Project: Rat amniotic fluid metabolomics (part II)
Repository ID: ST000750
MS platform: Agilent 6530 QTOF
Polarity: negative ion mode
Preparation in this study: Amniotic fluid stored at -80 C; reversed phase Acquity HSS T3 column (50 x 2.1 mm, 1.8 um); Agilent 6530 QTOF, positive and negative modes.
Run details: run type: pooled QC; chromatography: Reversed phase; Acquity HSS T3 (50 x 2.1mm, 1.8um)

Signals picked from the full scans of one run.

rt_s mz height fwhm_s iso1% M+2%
49 353.061 1.5e3 3 - -
49 420.047 1.5e3 5 - -
49 381.977 1.3e3 5 - -
49 421.991 1.2e3 7 - -
49 412.014 1.1e3 3 - -
49 204.084 1.0e3 7 - -
49 317.038 1.0e3 3 - -
49 458.060 9.8e2 3 - -
50 113.022 5.2e3 6 - -
50 286.054 2.7e3 5 - -
50 420.997 2.4e3 2 - -
50 69.034 2.0e3 3 - -
50 445.000 2.0e3 3 - -
50 364.023 2.0e3 4 - -
50 323.025 1.7e3 4 - -
50 85.030 1.6e3 4 - -
50 572.021 1.2e3 2 - -
50 451.027 1.2e3 5 - -
50 424.064 1.1e3 2 - -
50 253.981 1.1e3 6 - -
50 392.085 9.8e2 3 - -
50 387.884 9.8e2 4 - -
50 339.017 4.9e3 2 - -
50 488.044 4.7e3 3 24 33
50 399.011 4.4e3 3 - -
50 341.041 4.3e3 4 - -
50 342.045 3.5e3 8 28 -
50 347.052 2.6e3 3 - -
50 68.996 2.4e3 8 - -
50 546.001 2.1e3 3 - -
50 478.956 1.8e3 3 - -
50 295.051 1.7e3 2 - -
50 452.938 1.7e3 4 - -
50 297.071 1.6e3 4 - -
50 454.938 1.4e3 3 - -
50 548.002 1.4e3 2 - -
50 291.990 9.9e2 3 - -
50 361.868 9.7e2 5 - -
50 368.114 9.7e2 4 - -
51 305.942 3.7e3 5 - -
51 245.951 3.5e3 5 - -
51 303.915 1.9e3 4 - -
51 363.025 1.8e3 4 - -
51 332.962 1.8e3 8 - -
51 456.964 1.5e3 3 - -
51 385.884 1.2e3 6 - -
51 404.013 1.1e3 8 - -
51 246.060 1.1e3 4 - -
51 340.026 1.1e3 3 - -
51 329.929 1.0e3 5 - -
51 296.042 2.3e3 5 - -
51 301.912 1.7e3 4 - -
51 221.074 1.6e3 6 - -
51 309.968 1.3e3 8 - -
51 132.868 1.1e3 15 - -
51 68.051 1.1e3 4 - -
51 375.116 1.0e3 5 - -
52 256.058 2.9e3 4 - -
52 249.981 1.9e3 4 - -
52 88.041 1.8e3 5 - -
52 389.061 1.5e3 7 - -
52 234.858 1.1e3 5 - -
52 101.024 4.3e3 6 - -
52 229.047 4.1e3 4 - -
52 374.118 3.0e3 7 - -
52 231.046 1.7e3 11 - -
52 239.067 1.6e3 5 - -
52 206.941 1.5e3 6 - -
52 410.019 1.1e3 4 - -
52 333.979 9.4e2 6 - -
53 156.915 1.7e3 7 - -
53 375.989 9.9e2 4 - -
53 236.857 9.6e2 6 - -
53 197.025 9.5e2 8 - -
53 145.055 5.0e3 3 - -
53 146.077 3.9e3 2 - -
53 96.961 3.7e3 11 - -
53 116.034 3.5e3 5 - -
53 225.061 3.1e3 5 - -
53 379.099 2.6e3 6 - -
53 204.946 2.2e3 7 - -
53 202.973 2.1e3 4 - -
53 479.118 1.5e3 7 - -
53 177.041 1.3e3 5 - -
53 321.058 1.1e3 5 - -
53 400.003 1.1e3 4 - -
53 194.996 1.0e3 4 - -
54 280.042 5.0e3 5 - -
54 260.057 4.8e3 4 - -
54 320.062 4.8e3 6 - -
54 328.101 2.0e3 4 - -
54 165.039 1.8e3 4 - -
54 127.038 1.6e3 5 - -
54 137.034 1.5e3 6 - -
54 331.090 1.5e3 3 - -
54 443.103 1.1e3 4 - -
54 208.001 9.7e2 5 - -
54 154.918 3.5e3 7 - -
54 184.020 2.2e3 6 - -
54 248.052 2.0e3 3 - -
54 335.107 1.7e3 5 - -
54 289.068 1.6e3 5 - -
54 277.072 1.5e3 4 - -
54 159.029 1.4e3 6 - -
54 291.083 1.1e3 3 - -
54 425.134 1.0e3 4 - -
54 426.150 9.6e2 3 - -
55 163.060 3.4e3 6 - -
55 206.006 2.2e3 4 - -
55 371.013 1.5e3 8 - -
55 264.057 3.3e3 4 - -
55 326.984 1.5e3 6 - -
55 197.021 1.1e3 5 - -
55 261.057 1.1e3 5 - -
56 71.015 2.7e3 2 - -
56 295.986 2.6e3 6 - -
56 360.065 1.8e3 2 - -
56 175.025 4.1e3 5 - -
56 350.040 3.9e3 5 - -
56 287.056 1.8e3 3 - -
56 185.014 1.5e3 6 - -
56 375.023 1.4e3 3 - -
56 239.029 1.0e3 7 - -
56 73.041 1.0e3 3 - -
58 243.019 4.1e3 2 - -
58 144.978 3.4e3 2 - -
58 118.997 3.2e3 3 - -
58 360.086 3.1e3 2 - -
58 270.050 2.5e3 2 - -
58 183.978 2.3e3 2 - -
58 285.030 2.0e3 2 - -
58 252.940 2.0e3 2 - -
58 305.971 1.5e3 2 - -
58 132.828 1.0e3 2 - -
58 472.039 9.4e2 2 - -
58 133.010 5.2e3 2 - -
58 146.005 4.4e3 2 - -
58 268.983 4.2e3 2 - -
58 174.986 3.5e3 2 - -
58 299.974 2.8e3 2 - -
58 295.941 2.5e3 2 - -
58 379.923 2.0e3 2 - -
58 525.019 1.4e3 2 - -
58 503.036 1.3e3 2 - -
58 154.018 1.1e3 2 - -
58 499.009 1.0e3 2 - -
58 73.007 1.0e3 2 - -
58 394.937 1.0e3 2 - -
59 154.877 2.9e3 2 - -
59 181.026 2.8e3 2 - -
59 154.972 2.5e3 2 - -
59 184.970 1.8e3 2 - -
59 305.896 1.4e3 2 - -
59 397.941 1.2e3 2 - -
59 143.990 1.1e3 2 - -
59 94.888 1.0e3 2 - -
60 259.001 4.7e3 6 - -
60 320.986 2.2e3 3 - -
60 264.988 2.1e3 3 - -
60 112.040 1.8e3 4 - -
60 412.027 1.2e3 8 - -
60 410.038 1.0e3 4 - -
61 116.071 3.4e3 18 - -
61 416.057 3.3e3 4 - -
61 318.999 2.2e3 4 - -
61 101.024 2.1e3 37 - -
61 442.979 1.3e3 3 - -
61 641.020 1.0e3 3 - -
61 250.976 4.5e3 3 - -
61 524.981 3.0e3 4 - -
61 448.994 3.0e3 4 - -
61 272.958 2.6e3 5 - -
61 354.936 1.7e3 6 - -
61 263.012 1.7e3 4 - -
61 546.961 1.3e3 4 - -
61 430.920 1.2e3 5 - -
61 435.959 1.2e3 4 - -
61 326.962 1.1e3 3 - -
62 213.003 3.1e3 5 - -
62 394.076 1.9e3 5 - -
62 328.925 1.8e3 6 - -
62 420.994 1.7e3 4 - -
62 355.937 1.1e3 4 - -
62 215.885 1.1e3 4 - -
62 289.978 1.0e3 4 - -
63 247.040 2.5e3 5 - -
63 387.016 1.5e3 3 - -
63 161.045 2.0e3 10 - -
63 217.077 1.8e3 3 - -
64 331.027 4.5e3 4 16 -
64 166.014 3.4e3 8 - -
64 85.030 2.1e3 5 - -
64 292.958 1.5e3 5 - -
64 199.803 1.1e3 6 - -
64 257.028 5.1e3 3 - -
64 176.974 3.0e3 4 - -
64 258.950 2.8e3 3 - -
64 342.055 2.3e3 5 - -
64 196.959 2.1e3 3 - -
64 197.808 1.8e3 7 - -
64 230.964 1.6e3 4 - -
64 280.933 1.3e3 4 - -
64 206.986 1.3e3 3 - -
64 368.981 1.2e3 6 - -
64 279.857 1.2e3 5 - -
64 277.860 1.2e3 4 - -
64 246.064 9.7e2 6 - -
65 185.006 3.6e3 4 - -
65 306.014 1.8e3 4 - -
65 197.806 1.7e3 7 - -
65 99.009 1.5e3 4 - -
65 379.098 1.3e3 12 - -
65 139.000 1.2e3 3 - -
65 246.060 1.2e3 6 - -
65 194.988 1.2e3 5 - -
65 133.046 1.1e3 5 - -
65 195.810 1.4e3 7 - -
65 361.085 1.4e3 4 - -
65 142.050 1.2e3 7 - -
65 171.008 1.2e3 6 - -
65 361.133 9.5e2 6 - -
66 134.866 1.4e3 26 - -
66 213.889 1.4e3 12 - -
66 266.932 9.5e2 3 - -
67 293.074 1.2e3 10 - -
67 162.839 2.0e3 10 - -
67 239.031 9.7e2 3 - -
68 186.929 9.6e2 13 - -
68 160.841 2.1e3 8 - -
68 218.982 1.3e3 15 - -
68 354.051 9.7e2 12 - -
69 255.822 1.0e3 8 - -
70 305.941 2.6e3 7 - -
70 391.052 1.4e3 5 - -
70 359.981 1.2e3 9 - -
70 315.971 1.2e3 4 - -
70 367.935 1.7e3 4 - -
71 308.097 5.0e3 4 - -
71 389.050 3.2e3 5 - -
71 337.016 2.6e3 3 - -
71 399.008 2.5e3 3 - -
71 288.878 2.1e3 3 - -
71 290.875 2.1e3 4 - -
71 399.073 1.7e3 3 - -
71 482.118 1.4e3 4 - -
71 307.939 1.3e3 14 - -
71 391.056 1.3e3 4 - -
71 243.954 1.3e3 4 - -
71 264.014 1.3e3 5 - -
71 473.023 1.1e3 6 - -
71 257.996 9.9e2 5 - -
71 451.040 2.7e3 7 38 -
71 248.983 2.0e3 7 - -
71 279.187 1.7e3 3 - -
71 309.104 1.5e3 5 - -
72 534.145 1.2e3 5 - -
72 393.068 1.3e3 8 - -
72 268.043 9.4e2 5 - -
73 244.057 1.1e3 5 - -
73 88.040 2.2e3 4 - -
73 159.029 1.7e3 10 - -
73 207.051 1.2e3 26 - -
74 198.038 1.4e3 4 - -
74 316.040 2.5e3 16 24 -
74 293.070 2.1e3 6 - -
74 360.065 1.7e3 20 - -
74 374.117 1.5e3 2 - -
74 209.020 1.3e3 4 - -
74 412.023 1.1e3 12 - -
74 290.078 1.1e3 5 - -
75 155.013 4.2e3 8 - -
75 350.107 1.8e3 6 - -
75 350.040 1.4e3 7 - -
75 221.008 1.2e3 5 - -
75 174.076 1.1e3 7 - -
75 404.129 3.0e3 4 - -
75 161.048 2.6e3 7 - -
75 321.997 1.7e3 9 - -
75 435.068 1.5e3 3 - -
75 412.029 1.3e3 5 - -
75 140.986 1.3e3 12 - -
75 209.065 1.3e3 32 - -
76 357.975 2.8e3 12 - -
76 310.024 2.3e3 11 - -
76 354.056 1.4e3 8 - -
76 379.959 1.9e3 9 - -
76 463.123 1.9e3 5 - -
76 306.011 1.9e3 6 - -
76 165.033 1.4e3 8 - -
76 199.069 1.2e3 5 - -
77 222.991 1.7e3 6 - -
77 495.133 1.4e3 9 37 -
77 497.058 1.4e3 7 - -
77 499.043 1.1e3 7 - -
77 583.015 9.4e2 7 - -
77 218.042 3.8e3 7 - -
77 360.128 3.2e3 7 - -
77 525.054 2.9e3 6 25 17
77 435.065 2.3e3 4 - -
77 242.062 2.3e3 4 - -
77 519.044 2.2e3 6 - -
77 306.094 2.1e3 5 - -
77 638.121 2.1e3 4 31 32
77 448.156 1.8e3 4 - -
77 111.015 1.7e3 10 - -
77 229.034 1.6e3 4 - -
77 359.974 1.5e3 6 - -
77 361.986 1.5e3 9 - -
77 728.107 9.5e2 4 47 -
78 73.030 5.3e3 4 - -
78 320.074 5.1e3 3 21 -
78 580.162 3.2e3 4 34 -
78 342.056 3.2e3 2 26 -
78 236.968 2.9e3 5 - -
78 445.094 2.9e3 5 - -
78 175.019 1.9e3 5 - -
78 399.095 1.8e3 5 - -
78 644.136 1.6e3 6 40 41
78 451.106 1.5e3 6 - -
78 176.975 1.2e3 4 - -
78 368.071 1.1e3 2 - -
78 437.066 1.0e3 5 - -
78 277.060 1.0e3 10 - -
78 783.218 9.6e2 4 46 -
78 789.232 9.4e2 4 - -
78 405.106 3.9e3 7 29 -
78 174.973 3.3e3 3 - -
78 276.064 3.3e3 8 - -
78 379.098 2.5e3 8 26 -
78 419.968 1.5e3 11 - -
78 99.009 1.5e3 4 - -
78 722.092 1.2e3 6 - -
78 303.048 1.1e3 8 - -
78 499.039 1.0e3 5 - -
78 378.023 1.0e3 6 - -
79 463.929 9.5e2 15 - -
79 281.185 1.6e3 10 - -
79 322.992 1.0e3 7 - -
80 341.030 5.1e3 5 - -
80 357.054 2.0e3 4 - -
80 434.140 1.1e3 3 - -
80 373.100 1.1e3 12 - -
81 391.134 4.0e3 3 - -
81 194.927 2.3e3 19 - -
81 311.047 1.5e3 5 - -
81 261.030 1.1e3 7 - -
81 374.155 5.0e3 4 - -
81 242.104 2.5e3 4 - -
81 205.032 1.4e3 11 - -
81 256.035 9.4e2 3 - -
82 347.108 2.7e3 5 - -
83 320.061 3.0e3 5 - -
83 147.026 2.2e3 4 - -
83 232.998 1.4e3 7 - -
83 283.101 1.4e3 4 - -
83 199.031 1.3e3 5 - -
83 176.900 1.0e3 24 - -
83 229.069 3.7e3 4 15 -
83 201.053 2.6e3 4 - -
83 238.047 2.4e3 6 - -
83 239.019 1.1e3 3 - -
84 154.918 4.6e3 34 - -
84 216.908 4.0e3 33 - -
84 162.997 2.2e3 6 - -
84 156.915 1.9e3 29 - -
84 144.030 2.0e3 5 - -
84 269.085 1.6e3 10 - -
84 205.084 1.3e3 3 - -
84 228.984 1.0e3 5 - -
85 142.050 1.1e3 8 - -
86 318.090 2.2e3 3 - -
86 285.070 1.2e3 3 - -
87 400.111 5.1e3 5 29 -
87 257.079 3.8e3 5 - -
87 293.055 2.8e3 4 - -
87 242.098 2.5e3 9 - -
87 164.835 2.3e3 13 - -
87 375.166 1.7e3 10 - -
87 252.021 1.1e3 14 - -
87 214.073 1.1e3 6 - -
87 213.011 9.8e2 3 - -
87 129.020 4.6e3 4 - -
87 145.058 4.1e3 6 - -
87 173.009 4.0e3 5 - -
87 290.931 1.6e3 9 - -
88 351.148 4.5e3 10 23 -
88 350.070 3.2e3 10 - -
88 377.150 2.7e3 12 - -
88 353.076 2.3e3 11 - -
88 284.167 1.7e3 10 - -
88 189.043 1.7e3 3 - -
88 328.035 1.6e3 5 - -
88 452.210 1.6e3 9 - -
88 166.060 1.5e3 10 - -
88 317.023 1.3e3 3 - -
88 272.070 1.3e3 4 - -
88 192.022 1.1e3 5 - -
88 346.137 1.0e3 10 - -
88 445.187 4.0e3 10 - -
88 338.181 3.3e3 6 22 -
